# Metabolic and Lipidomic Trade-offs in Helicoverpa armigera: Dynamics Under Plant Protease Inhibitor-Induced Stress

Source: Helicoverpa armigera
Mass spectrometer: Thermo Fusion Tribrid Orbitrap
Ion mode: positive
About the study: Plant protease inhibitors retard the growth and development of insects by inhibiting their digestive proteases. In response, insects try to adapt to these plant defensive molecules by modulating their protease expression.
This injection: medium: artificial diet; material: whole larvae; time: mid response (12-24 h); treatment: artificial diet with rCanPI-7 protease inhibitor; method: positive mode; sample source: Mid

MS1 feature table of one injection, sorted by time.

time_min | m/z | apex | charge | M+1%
1.82 | 429.258 | 5.0e4 | - | -
1.82 | 477.314 | 4.8e4 | - | -
1.82 | 624.264 | 4.1e4 | - | -
1.86 | 379.254 | 9.5e5 | 1 | 20
1.86 | 509.284 | 4.1e5 | 1 | 29
1.86 | 520.237 | 2.9e5 | 1 | 31
1.86 | 528.302 | 2.2e5 | 1 | 31
1.86 | 344.313 | 2.0e5 | - | -
1.86 | 395.228 | 1.8e5 | - | -
1.86 | 371.324 | 1.8e5 | 1 | 19
1.86 | 491.274 | 1.7e5 | 1 | 26
1.86 | 464.274 | 1.2e5 | 1 | 32
1.86 | 531.266 | 9.6e4 | - | -
1.86 | 600.373 | 9.3e4 | - | -
1.86 | 393.306 | 8.4e4 | - | -
1.86 | 609.293 | 7.8e4 | - | -
1.86 | 868.526 | 7.6e4 | 1 | 58
1.86 | 582.207 | 7.0e4 | - | -
1.86 | 340.246 | 6.7e4 | - | -
1.86 | 896.569 | 6.4e4 | - | -
1.86 | 437.371 | 6.4e4 | - | -
1.86 | 298.272 | 4.1e4 | - | -
1.89 | 358.329 | 1.3e5 | - | -
1.89 | 502.288 | 1.1e5 | - | -
1.89 | 567.247 | 7.6e4 | - | -
1.89 | 656.212 | 6.3e4 | - | -
1.89 | 329.245 | 5.6e4 | - | -
1.89 | 708.485 | 5.4e4 | - | -
1.89 | 320.285 | 5.1e4 | - | -
1.89 | 526.311 | 5.0e4 | - | -
1.89 | 650.195 | 4.5e4 | - | -
1.89 | 832.539 | 4.5e4 | - | -
1.92 | 344.277 | 3.9e5 | 1 | 21
1.92 | 328.319 | 1.4e5 | 1 | 30
1.92 | 395.274 | 1.4e5 | 1 | 28
1.92 | 588.225 | 1.4e5 | 1 | 34
1.92 | 310.244 | 1.3e5 | - | -
1.92 | 832.562 | 1.1e5 | - | -
1.92 | 365.227 | 1.1e5 | - | -
1.92 | 384.308 | 9.8e4 | 1 | 26
1.92 | 473.263 | 8.4e4 | - | -
1.92 | 340.228 | 8.4e4 | - | -
1.92 | 862.539 | 8.3e4 | 1 | 60
1.92 | 280.261 | 6.8e4 | - | -
1.92 | 506.285 | 6.1e4 | - | -
1.92 | 401.236 | 5.5e4 | - | -
1.92 | 671.446 | 5.0e4 | - | -
1.92 | 347.209 | 4.6e4 | - | -
1.92 | 296.256 | 4.5e4 | - | -
1.95 | 369.272 | 5.3e5 | 1 | 22
1.95 | 532.277 | 4.2e5 | 1 | 30
1.95 | 267.170 | 1.6e5 | - | -
1.95 | 442.219 | 1.4e5 | - | -
1.95 | 360.272 | 1.3e5 | 1 | 22
1.95 | 391.254 | 1.3e5 | 1 | 23
1.95 | 494.342 | 1.1e5 | - | -
1.95 | 468.386 | 9.2e4 | - | -
1.95 | 381.201 | 9.1e4 | - | -
1.95 | 424.360 | 8.0e4 | - | -
1.95 | 828.533 | 7.5e4 | 1 | 50
1.95 | 425.193 | 7.1e4 | - | -
1.95 | 494.296 | 7.0e4 | - | -
1.95 | 395.288 | 6.5e4 | - | -
1.95 | 664.456 | 6.3e4 | - | -
1.95 | 620.432 | 5.8e4 | 1 | 55
1.95 | 886.572 | 5.6e4 | - | -
1.95 | 600.464 | 5.4e4 | - | -
1.95 | 644.490 | 5.1e4 | - | -
1.95 | 556.439 | 5.0e4 | - | -
1.95 | 415.314 | 4.4e4 | - | -
1.95 | 681.479 | 4.3e4 | - | -
1.95 | 488.274 | 4.3e4 | - | -
1.98 | 353.266 | 1.1e6 | 1 | 25
1.98 | 409.232 | 7.6e5 | 1 | 23
1.98 | 318.298 | 6.3e5 | 1 | 19
1.98 | 284.293 | 4.9e5 | 1 | 22
1.98 | 812.536 | 2.5e5 | 1 | 49
1.98 | 316.282 | 2.3e5 | 1 | 25
1.98 | 830.546 | 8.8e4 | 1 | 47
1.98 | 770.594 | 7.8e4 | - | -
1.98 | 512.412 | 6.3e4 | - | -
1.98 | 431.253 | 5.9e4 | - | -
1.98 | 656.435 | 5.2e4 | 2 | 90
1.98 | 395.240 | 4.9e4 | - | -
2.01 | 452.274 | 7.2e5 | 1 | 21
2.01 | 371.277 | 2.9e5 | 1 | 22
2.01 | 416.334 | 2.0e5 | 1 | 33
2.01 | 537.300 | 1.4e5 | 1 | 26
2.01 | 834.520 | 1.1e5 | - | -
2.01 | 634.423 | 1.0e5 | 2 | 64
2.01 | 415.279 | 9.7e4 | - | -
2.01 | 269.246 | 7.4e4 | - | -
2.01 | 584.290 | 6.9e4 | - | -
2.01 | 417.222 | 6.7e4 | - | -
2.01 | 474.256 | 6.5e4 | - | -
2.01 | 476.310 | 5.8e4 | - | -
2.01 | 553.274 | 4.2e4 | - | -
2.01 | 572.433 | 4.1e4 | - | -
2.04 | 309.240 | 5.3e5 | - | -
2.04 | 365.206 | 4.6e5 | 1 | 21
2.04 | 291.230 | 2.4e5 | 1 | 20
2.04 | 612.410 | 1.5e5 | 2 | 58
2.04 | 437.346 | 1.4e5 | - | -
2.04 | 341.204 | 1.4e5 | 1 | 20
2.04 | 810.521 | 1.3e5 | 1 | 56
2.04 | 360.345 | 1.0e5 | 1 | 26
2.04 | 532.344 | 7.1e4 | - | -
2.04 | 640.342 | 5.9e4 | - | -
2.04 | 595.282 | 5.4e4 | - | -
2.07 | 301.139 | 7.4e5 | 1 | 17
2.07 | 333.180 | 4.4e5 | 1 | 19
2.07 | 282.277 | 2.6e5 | 1 | 24
2.07 | 279.157 | 2.1e5 | - | -
2.07 | 280.233 | 2.1e5 | - | -
2.07 | 590.397 | 2.0e5 | 2 | 65
2.07 | 313.271 | 1.6e5 | 1 | 26
2.07 | 573.300 | 1.4e5 | 1 | 21
2.07 | 327.251 | 1.4e5 | 1 | 17
2.07 | 532.381 | 8.1e4 | - | -
2.07 | 528.407 | 4.6e4 | - | -
2.07 | 388.303 | 4.4e4 | - | -
2.07 | 477.178 | 4.2e4 | - | -
2.10 | 367.222 | 6.3e5 | 1 | 22
2.10 | 488.261 | 4.7e5 | 1 | 27
2.10 | 329.266 | 3.9e5 | 1 | 19
2.10 | 293.245 | 2.9e5 | 1 | 23
2.10 | 568.383 | 2.7e5 | 2 | 74
2.10 | 384.291 | 2.3e5 | - | -
2.10 | 374.324 | 1.9e5 | 1 | 18
2.10 | 611.424 | 1.8e5 | 1 | 38
2.10 | 340.282 | 1.6e5 | 1 | 21
2.10 | 259.204 | 1.4e5 | 1 | 19
2.10 | 595.357 | 1.3e5 | 1 | 36
2.10 | 555.289 | 1.1e5 | - | -
2.10 | 756.615 | 1.0e5 | - | -
2.10 | 455.293 | 9.1e4 | - | -
2.10 | 409.191 | 7.5e4 | - | -
2.10 | 339.188 | 7.3e4 | - | -
2.10 | 328.355 | 6.2e4 | - | -
2.10 | 288.920 | 5.9e4 | - | -
2.10 | 371.160 | 5.9e4 | - | -
2.10 | 484.381 | 5.4e4 | - | -
2.10 | 835.525 | 4.7e4 | - | -
2.10 | 633.406 | 4.6e4 | - | -
2.10 | 326.267 | 4.2e4 | - | -
2.13 | 530.344 | 6.8e5 | 1 | 34
2.13 | 314.339 | 4.0e5 | - | -
2.13 | 529.324 | 1.4e5 | - | -
2.13 | 487.293 | 1.2e5 | - | -
2.13 | 412.209 | 1.1e5 | - | -
2.13 | 337.198 | 9.8e4 | - | -
2.13 | 348.220 | 8.5e4 | - | -
2.13 | 488.355 | 7.3e4 | - | -
2.13 | 435.248 | 7.0e4 | - | -
2.13 | 287.220 | 4.9e4 | - | -
2.16 | 398.324 | 1.0e6 | 1 | 32
2.16 | 325.235 | 3.5e5 | - | -
2.16 | 307.225 | 2.3e5 | - | -
2.19 | 1077.621 | 9.3e5 | - | -
2.19 | 498.279 | 6.7e5 | - | -
2.19 | 995.604 | 6.1e5 | - | -
2.19 | 454.289 | 5.6e5 | - | -
2.19 | 428.370 | 4.2e5 | - | -
2.19 | 354.334 | 3.4e5 | 1 | 18
2.19 | 386.324 | 2.5e5 | - | -
2.22 | 1050.652 | 1.1e6 | 2 | 133
2.22 | 1013.650 | 5.1e5 | - | -
2.22 | 332.329 | 4.0e5 | - | -
2.22 | 1001.651 | 3.8e5 | - | -
2.22 | 502.345 | 2.6e5 | - | -
2.25 | 1041.125 | 1.1e6 | - | -
2.25 | 599.315 | 7.0e5 | 1 | 30
2.25 | 539.310 | 4.4e5 | - | -
2.25 | 516.831 | 3.9e5 | - | -
2.25 | 604.288 | 2.6e5 | - | -
2.25 | 1052.654 | 2.5e5 | - | -
2.25 | 1037.649 | 2.4e5 | - | -
2.28 | 478.306 | 6.4e5 | - | -
2.28 | 263.235 | 1.2e5 | - | -
2.31 | 339.287 | 7.7e5 | - | -
2.31 | 1029.631 | 2.8e5 | 2 | 144
2.34 | 478.269 | 1.0e6 | - | -
2.34 | 523.873 | 9.0e5 | - | -
2.34 | 516.837 | 8.2e5 | - | -
2.34 | 978.558 | 2.7e5 | - | -
2.34 | 308.292 | 2.5e5 | - | -
2.34 | 480.305 | 2.4e5 | - | -
2.34 | 798.975 | 2.3e5 | - | -
2.37 | 1001.577 | 4.9e5 | 1 | 39
2.37 | 351.334 | 3.4e5 | - | -
2.37 | 1043.624 | 3.1e5 | - | -
2.37 | 1076.596 | 1.9e5 | - | -
2.37 | 442.350 | 1.8e5 | - | -
2.37 | 520.227 | 1.7e5 | - | -
2.37 | 1049.109 | 1.4e5 | - | -
2.39 | 570.352 | 2.7e5 | - | -
2.39 | 854.577 | 2.0e5 | - | -
2.39 | 1035.572 | 1.8e5 | - | -
2.42 | 520.287 | 5.8e5 | - | -
2.42 | 520.392 | 5.7e5 | - | -
2.42 | 371.288 | 3.9e5 | - | -
2.42 | 478.260 | 3.0e5 | - | -
2.45 | 928.633 | 3.1e5 | - | -
2.45 | 766.526 | 2.8e5 | - | -
2.45 | 810.552 | 2.7e5 | - | -
2.45 | 409.319 | 1.9e5 | - | -
2.45 | 516.246 | 1.5e5 | - | -
2.45 | 500.262 | 1.1e5 | - | -
2.48 | 886.586 | 8.7e5 | 1 | 65
2.48 | 581.306 | 5.0e5 | - | -
2.48 | 447.259 | 3.0e5 | 1 | 27
2.48 | 966.588 | 2.8e5 | - | -
2.48 | 964.577 | 1.9e5 | - | -
2.48 | 518.287 | 1.5e5 | - | -
2.51 | 460.279 | 9.2e5 | 1 | 29
2.51 | 487.294 | 5.2e5 | 1 | 30
2.51 | 839.581 | 2.3e5 | 1 | 43
2.51 | 392.277 | 2.2e5 | - | -
2.51 | 1006.129 | 1.9e5 | 2 | 196
2.51 | 908.567 | 1.8e5 | - | -
2.51 | 777.951 | 1.5e5 | 2 | 132
2.54 | 1031.093 | 2.4e5 | 2 | 79
2.54 | 366.334 | 2.1e5 | - | -
2.54 | 722.500 | 2.1e5 | 1 | 40
2.54 | 999.078 | 2.0e5 | - | -
2.54 | 325.235 | 1.4e5 | - | -
2.54 | 526.391 | 1.3e5 | - | -
2.54 | 1007.132 | 1.1e5 | 2 | 138
2.54 | 482.366 | 1.1e5 | - | -
2.54 | 999.535 | 1.0e5 | - | -
2.54 | 1017.622 | 8.7e4 | - | -
2.54 | 279.645 | 8.3e4 | - | -
2.54 | 291.230 | 6.1e4 | - | -
2.57 | 977.555 | 4.3e5 | - | -
2.57 | 466.289 | 1.8e5 | - | -
2.57 | 996.602 | 1.7e5 | - | -
2.57 | 520.418 | 1.6e5 | - | -
2.57 | 675.441 | 1.5e5 | - | -
2.57 | 418.386 | 1.3e5 | - | -
2.57 | 520.413 | 1.2e5 | - | -
2.57 | 516.237 | 1.1e5 | - | -
2.57 | 1010.070 | 8.3e4 | - | -
2.60 | 1129.633 | 1.4e5 | 1 | 57
2.60 | 548.330 | 1.2e5 | - | -
2.60 | 1028.604 | 9.2e4 | - | -
2.60 | 342.261 | 6.3e4 | - | -
2.60 | 318.298 | 5.5e4 | - | -
2.63 | 1051.616 | 4.0e5 | 1 | 71
2.63 | 330.344 | 2.8e5 | - | -
2.63 | 678.474 | 1.6e5 | - | -
2.63 | 542.342 | 1.6e5 | - | -
2.63 | 1042.084 | 1.5e5 | - | -
2.63 | 517.825 | 1.1e5 | - | -
2.63 | 511.300 | 1.0e5 | - | -
2.63 | 1065.605 | 7.5e4 | - | -
2.63 | 826.517 | 7.4e4 | - | -
2.66 | 1041.583 | 7.3e5 | 1 | 60
2.66 | 560.289 | 2.1e5 | - | -
2.66 | 330.349 | 1.8e5 | - | -
2.66 | 545.326 | 1.7e5 | - | -
2.66 | 542.294 | 1.6e5 | - | -
2.66 | 972.595 | 1.6e5 | - | -
2.66 | 791.950 | 1.1e5 | - | -
2.66 | 506.285 | 1.1e5 | - | -
2.66 | 504.303 | 9.7e4 | - | -
2.66 | 560.300 | 9.2e4 | - | -
2.66 | 555.351 | 8.7e4 | - | -
2.66 | 663.450 | 7.6e4 | - | -
2.66 | 825.944 | 7.1e4 | - | -
2.66 | 1039.077 | 7.0e4 | - | -
2.66 | 373.292 | 6.2e4 | - | -
2.69 | 546.351 | 6.4e5 | 1 | 30
2.69 | 840.567 | 5.8e5 | 1 | 45
2.69 | 355.282 | 4.2e5 | 1 | 23
2.69 | 516.830 | 1.7e5 | - | -
2.69 | 546.276 | 1.5e5 | - | -
2.69 | 438.339 | 1.4e5 | - | -
2.69 | 1053.120 | 1.3e5 | - | -
2.69 | 275.198 | 7.7e4 | - | -
2.69 | 502.277 | 5.7e4 | - | -
2.69 | 332.122 | 5.7e4 | - | -
2.72 | 610.305 | 7.0e5 | 1 | 26
2.72 | 307.225 | 2.6e5 | 1 | 21
2.72 | 914.604 | 2.1e5 | 1 | 50
2.72 | 634.448 | 1.7e5 | - | -
2.72 | 330.318 | 1.2e5 | - | -
2.72 | 397.303 | 9.1e4 | - | -
2.72 | 377.287 | 7.0e4 | - | -
2.72 | 330.356 | 7.0e4 | - | -
2.72 | 746.279 | 5.9e4 | - | -
2.75 | 330.323 | 3.4e5 | - | -
2.75 | 1058.645 | 1.4e5 | 1 | 51
2.75 | 394.313 | 8.6e4 | - | -
2.75 | 353.350 | 5.0e4 | - | -
2.75 | 415.423 | 5.0e4 | - | -
2.75 | 390.319 | 4.3e4 | - | -
2.78 | 395.274 | 6.2e5 | 1 | 22
2.78 | 522.253 | 3.5e5 | - | -
2.78 | 509.276 | 1.5e5 | 1 | 40
2.78 | 590.240 | 1.5e5 | - | -
2.78 | 523.241 | 1.4e5 | - | -
2.78 | 590.423 | 1.3e5 | - | -
2.78 | 352.316 | 9.8e4 | - | -
2.78 | 600.276 | 8.9e4 | - | -
2.78 | 412.339 | 7.6e4 | - | -
2.78 | 322.272 | 7.3e4 | - | -
2.78 | 680.476 | 7.2e4 | - | -
2.78 | 828.672 | 6.8e4 | - | -
2.78 | 317.206 | 5.2e4 | - | -
2.78 | 299.256 | 4.6e4 | - | -
2.81 | 532.351 | 7.2e5 | 1 | 34
2.81 | 539.316 | 2.9e5 | 1 | 29
2.81 | 860.533 | 2.8e5 | 1 | 46
2.81 | 411.248 | 1.9e5 | 1 | 22
2.81 | 506.417 | 1.6e5 | 1 | 40
2.81 | 531.331 | 1.4e5 | 1 | 27
2.81 | 924.494 | 1.4e5 | 1 | 53
2.81 | 530.317 | 1.3e5 | - | -
2.81 | 316.282 | 1.1e5 | - | -
2.81 | 678.292 | 1.1e5 | - | -
2.81 | 902.512 | 8.3e4 | 1 | 73
2.81 | 298.244 | 7.9e4 | - | -
2.81 | 428.240 | 7.7e4 | 1 | 33
2.81 | 421.138 | 6.8e4 | - | -
2.81 | 398.324 | 6.4e4 | - | -
2.81 | 555.289 | 5.7e4 | - | -
2.81 | 329.207 | 4.6e4 | - | -
2.81 | 818.486 | 4.3e4 | - | -
2.84 | 507.268 | 2.9e5 | 1 | 30
2.84 | 379.245 | 2.0e5 | 1 | 28
2.84 | 319.222 | 1.9e5 | 1 | 14
2.84 | 401.227 | 1.8e5 | 1 | 31
2.84 | 326.376 | 1.5e5 | - | -
2.84 | 546.397 | 1.4e5 | 1 | 38
2.84 | 417.201 | 9.3e4 | - | -
2.84 | 405.164 | 6.6e4 | - | -
2.84 | 409.191 | 5.9e4 | - | -
2.84 | 805.510 | 5.5e4 | - | -
2.84 | 427.220 | 4.9e4 | - | -
2.84 | 396.392 | 4.2e4 | - | -
2.87 | 400.209 | 7.1e5 | 1 | 22
2.87 | 279.230 | 6.2e5 | 1 | 20
2.87 | 353.264 | 3.8e5 | 1 | 21
2.87 | 300.324 | 2.3e5 | 1 | 24
2.87 | 341.204 | 1.5e5 | - | -
2.87 | 502.370 | 1.2e5 | 1 | 44
2.87 | 383.182 | 1.0e5 | 1 | 30
2.87 | 424.303 | 6.6e4 | - | -
2.87 | 293.245 | 5.3e4 | - | -
2.90 | 328.282 | 9.1e5 | 1 | 20
2.90 | 297.240 | 3.8e5 | - | -
2.90 | 789.983 | 1.1e5 | 2 | 81
2.90 | 272.256 | 9.9e4 | - | -
2.90 | 327.379 | 5.5e4 | - | -
2.90 | 281.245 | 5.1e4 | - | -
2.90 | 499.322 | 4.9e4 | - | -
2.90 | 429.086 | 4.7e4 | - | -
2.90 | 477.178 | 4.2e4 | - | -
2.93 | 374.256 | 8.4e5 | 1 | 26
2.93 | 836.534 | 3.6e5 | 1 | 35
2.93 | 1018.590 | 1.8e5 | - | -
2.93 | 496.303 | 1.3e5 | - | -
2.93 | 497.360 | 1.3e5 | - | -
2.93 | 878.513 | 9.9e4 | - | -
2.93 | 900.494 | 7.8e4 | - | -
2.93 | 901.497 | 7.4e4 | - | -
2.93 | 602.279 | 7.4e4 | - | -
2.93 | 307.309 | 6.8e4 | - | -
2.93 | 599.376 | 6.7e4 | - | -
2.93 | 1034.645 | 6.5e4 | - | -
2.93 | 805.638 | 6.1e4 | - | -
2.93 | 493.290 | 5.6e4 | - | -
2.93 | 746.558 | 5.5e4 | - | -
2.93 | 423.773 | 5.2e4 | - | -
2.93 | 373.376 | 5.2e4 | - | -
2.93 | 896.556 | 5.2e4 | - | -
2.93 | 1025.647 | 4.9e4 | - | -
2.93 | 463.339 | 4.6e4 | - | -
2.96 | 991.666 | 1.1e6 | 1 | 57
2.96 | 1037.647 | 7.5e5 | 1 | 64
2.96 | 400.376 | 6.3e5 | 1 | 30
2.96 | 478.326 | 4.8e5 | 1 | 31
2.96 | 973.619 | 4.1e5 | 1 | 53
2.96 | 777.983 | 3.1e5 | 2 | 83
2.96 | 327.335 | 2.5e5 | 1 | 19
2.96 | 497.317 | 2.3e5 | - | -
2.96 | 995.601 | 2.2e5 | 1 | 60
2.96 | 825.664 | 1.4e5 | 1 | 35
2.96 | 781.638 | 1.3e5 | 1 | 49
2.96 | 493.074 | 1.1e5 | - | -
2.96 | 499.632 | 1.1e5 | - | -
2.96 | 458.345 | 1.1e5 | 1 | 30
2.96 | 890.603 | 9.4e4 | - | -
2.96 | 799.976 | 8.3e4 | - | -
2.96 | 641.493 | 6.4e4 | - | -
2.96 | 716.262 | 5.9e4 | - | -
2.96 | 925.595 | 5.1e4 | - | -
2.96 | 439.361 | 4.8e4 | - | -
2.96 | 848.593 | 4.8e4 | - | -
2.96 | 423.272 | 4.3e4 | - | -
